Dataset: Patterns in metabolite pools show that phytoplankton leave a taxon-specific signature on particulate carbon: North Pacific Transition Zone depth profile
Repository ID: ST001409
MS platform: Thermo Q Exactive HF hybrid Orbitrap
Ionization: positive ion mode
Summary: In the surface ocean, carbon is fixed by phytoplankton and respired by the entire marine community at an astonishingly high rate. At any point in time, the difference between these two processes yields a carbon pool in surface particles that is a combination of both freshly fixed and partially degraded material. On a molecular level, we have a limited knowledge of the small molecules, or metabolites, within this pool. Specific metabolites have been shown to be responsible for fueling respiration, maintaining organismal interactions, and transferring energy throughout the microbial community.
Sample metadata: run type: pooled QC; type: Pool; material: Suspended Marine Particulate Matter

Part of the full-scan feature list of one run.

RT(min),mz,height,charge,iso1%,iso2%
21.95,720.776,1.2e6,-,-,-
21.95,601.847,1.0e6,-,-,-
21.95,780.801,1.0e6,-,-,-
21.95,804.759,1.0e6,-,-,-
21.95,528.888,9.9e5,-,-,-
21.95,782.775,9.4e5,-,-,-
21.95,748.332,9.2e5,-,-,-
21.95,226.905,9.1e5,-,-,-
21.95,759.322,8.8e5,-,-,-
21.95,764.740,8.2e5,-,-,-
21.95,612.838,8.1e5,-,-,-
21.95,707.812,7.8e5,-,-,-
21.95,790.323,7.6e5,2,61,-
21.95,332.869,7.6e5,-,-,-
21.95,354.895,7.3e5,-,-,-
21.95,801.313,6.6e5,-,-,-
21.95,791.794,6.6e5,-,-,-
21.95,382.905,6.5e5,-,-,-
21.95,826.740,6.5e5,-,-,-
21.95,665.820,6.3e5,-,-,-
21.95,499.829,5.9e5,-,-,-
21.95,742.757,5.7e5,-,-,-
21.95,581.837,4.8e5,-,-,-
21.95,812.305,4.2e5,-,-,-
21.95,820.821,3.9e5,-,-,-
21.95,854.295,3.6e5,2,86,-
21.97,292.876,2.4e6,-,-,-
21.97,696.821,9.4e5,-,-,-
21.97,80.948,8.9e5,-,-,-
21.97,398.841,7.5e5,-,-,-
21.97,864.782,7.1e5,-,-,-
21.97,120.940,6.8e5,-,-,-
21.97,186.912,6.1e5,-,-,-
21.97,698.765,5.7e5,-,-,-
21.98,111.092,1.2e7,-,-,-
21.98,112.087,8.6e6,-,-,-
21.98,308.886,3.3e5,-,-,-
